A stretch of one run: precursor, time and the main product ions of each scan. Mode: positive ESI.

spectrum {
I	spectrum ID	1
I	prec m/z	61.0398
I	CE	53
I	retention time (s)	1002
mass  intensity
61.0846  1
61.0401  100
}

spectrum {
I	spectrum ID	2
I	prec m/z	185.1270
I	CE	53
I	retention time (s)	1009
mass  intensity
185.1279  9
122.0845  16
84.0809  7
75.0759  100
64.0504  23
61.9282  6
}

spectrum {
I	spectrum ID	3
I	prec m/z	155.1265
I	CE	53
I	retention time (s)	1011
mass  intensity
137.1039  14
90.0949  100
72.0713  6
60.0570  19
59.0680  2
}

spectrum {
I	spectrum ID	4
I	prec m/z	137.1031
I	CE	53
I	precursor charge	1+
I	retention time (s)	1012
mass  intensity
137.1037  22
90.0949  100
72.0712  2
60.0570  21
59.0681  4
}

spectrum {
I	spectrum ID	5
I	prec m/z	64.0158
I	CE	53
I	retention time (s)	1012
mass  intensity
64.0186  100
58.7402  59
54.3732  51
52.9521  57
}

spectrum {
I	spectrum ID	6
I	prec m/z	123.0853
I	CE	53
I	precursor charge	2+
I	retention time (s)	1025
mass  intensity
215.4765  1
126.1032  1
123.0858  100
111.5611  1
104.0533  1
96.0749  5
96.0446  3
95.0685  7
95.0607  1
81.7599  1
80.0498  8
79.0586  1
69.0640  1
68.0577  2
67.0514  1
53.0389  1
52.9376  1
}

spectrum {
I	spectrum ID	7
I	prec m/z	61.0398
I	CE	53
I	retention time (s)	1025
mass  intensity
61.0846  3
61.0401  100
60.7974  1
}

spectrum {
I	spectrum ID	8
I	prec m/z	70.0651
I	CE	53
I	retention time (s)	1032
mass  intensity
70.0654  100
68.0498  2
}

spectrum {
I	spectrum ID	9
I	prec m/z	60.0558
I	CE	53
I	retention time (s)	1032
mass  intensity
60.0812  23
60.0561  100
60.0448  19
}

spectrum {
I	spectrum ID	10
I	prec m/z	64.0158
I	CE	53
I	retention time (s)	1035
mass  intensity
54.4966  100
53.9607  80
51.6382  74
}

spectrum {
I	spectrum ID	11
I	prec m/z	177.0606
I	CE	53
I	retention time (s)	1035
mass  intensity
177.0616  100
115.2216  57
105.7990  56
94.5299  51
91.9499  68
74.2180  53
69.0162  48
62.4723  50
54.6908  40
}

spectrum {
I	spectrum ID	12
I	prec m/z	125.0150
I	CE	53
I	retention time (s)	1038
mass  intensity
125.0152  100
95.0605  25
89.0388  48
56.0624  20
}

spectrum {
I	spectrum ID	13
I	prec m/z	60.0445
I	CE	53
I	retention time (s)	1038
mass  intensity
60.0812  34
60.0561  100
60.0448  24
}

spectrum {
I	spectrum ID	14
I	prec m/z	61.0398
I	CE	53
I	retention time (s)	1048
mass  intensity
61.0401  100
59.2295  1
58.3625  1
52.9816  1
}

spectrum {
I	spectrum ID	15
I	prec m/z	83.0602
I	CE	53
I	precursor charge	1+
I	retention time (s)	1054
mass  intensity
83.0607  100
74.0966  44
}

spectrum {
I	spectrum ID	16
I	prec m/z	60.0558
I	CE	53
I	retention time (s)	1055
mass  intensity
60.0812  21
60.0561  100
60.0448  17
}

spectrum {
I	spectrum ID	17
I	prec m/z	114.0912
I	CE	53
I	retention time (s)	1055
mass  intensity
114.0919  100
68.0499  24
}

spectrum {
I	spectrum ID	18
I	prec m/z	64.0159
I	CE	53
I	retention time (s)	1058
mass  intensity
64.0187  95
61.7931  100
61.1364  84
60.9380  78
59.7284  85
59.4287  78
58.4152  93
58.0165  78
57.9179  88
57.8943  80
56.7252  94
56.1270  81
52.6260  79
52.3997  85
52.3157  88
52.2934  87
52.0689  96
51.4158  78
51.1868  78
51.1269  76
51.1132  83
51.0041  69
50.8883  87
}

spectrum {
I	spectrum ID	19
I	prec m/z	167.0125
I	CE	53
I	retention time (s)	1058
mass  intensity
126.0192  100
125.0161  81
88.5641  59
84.9599  95
54.8526  56
53.8299  57
}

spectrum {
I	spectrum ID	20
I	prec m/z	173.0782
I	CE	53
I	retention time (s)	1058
mass  intensity
173.0784  50
134.8269  32
102.0063  32
91.9510  56
86.0967  100
86.0483  33
}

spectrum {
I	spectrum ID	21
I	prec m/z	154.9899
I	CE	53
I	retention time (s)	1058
mass  intensity
90.0951  100
72.9374  78
69.0636  77
54.9934  73
}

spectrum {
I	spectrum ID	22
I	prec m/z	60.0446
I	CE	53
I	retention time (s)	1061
mass  intensity
60.0812  22
60.0561  100
60.0448  17
}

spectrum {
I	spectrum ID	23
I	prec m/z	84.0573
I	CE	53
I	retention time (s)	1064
mass  intensity
67.0545  12
65.8861  11
64.9796  12
56.0500  100
}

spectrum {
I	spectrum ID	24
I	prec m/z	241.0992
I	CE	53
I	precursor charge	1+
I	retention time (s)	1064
mass  intensity
241.1012  38
153.9822  11
142.0738  17
134.1554  12
128.0163  100
127.0127  89
82.1059  14
82.0067  13
55.0086  10
}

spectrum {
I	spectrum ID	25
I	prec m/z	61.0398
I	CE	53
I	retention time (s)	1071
mass  intensity
61.0401  100
53.7492  1
}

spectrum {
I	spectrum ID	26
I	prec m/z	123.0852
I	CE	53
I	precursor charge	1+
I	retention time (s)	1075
mass  intensity
96.0445  100
80.0496  64
77.0916  30
73.4212  28
71.1883  27
}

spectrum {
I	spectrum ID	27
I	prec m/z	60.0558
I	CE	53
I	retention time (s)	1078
mass  intensity
60.0812  22
60.0561  100
60.0448  18
}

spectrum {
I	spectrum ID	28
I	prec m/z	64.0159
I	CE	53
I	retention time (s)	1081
mass  intensity
64.0184  100
55.9395  77
54.0470  68
}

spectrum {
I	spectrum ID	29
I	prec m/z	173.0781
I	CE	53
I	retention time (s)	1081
mass  intensity
173.0785  47
152.0790  20
94.0979  22
86.0965  100
}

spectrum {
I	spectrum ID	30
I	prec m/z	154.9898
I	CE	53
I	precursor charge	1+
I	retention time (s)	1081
mass  intensity
114.0915  90
91.9519  79
72.9373  100
}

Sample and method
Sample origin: Rattus norvegicus
Mass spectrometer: Thermo Q Exactive Orbitrap
Study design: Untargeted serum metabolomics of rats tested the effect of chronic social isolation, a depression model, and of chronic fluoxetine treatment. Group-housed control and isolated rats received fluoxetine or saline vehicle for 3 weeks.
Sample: health: chronic social isolation (depression model); treatment: vehicle (saline); material: serum; time: 3 weeks treatment; group: Chronic social isolation
Project: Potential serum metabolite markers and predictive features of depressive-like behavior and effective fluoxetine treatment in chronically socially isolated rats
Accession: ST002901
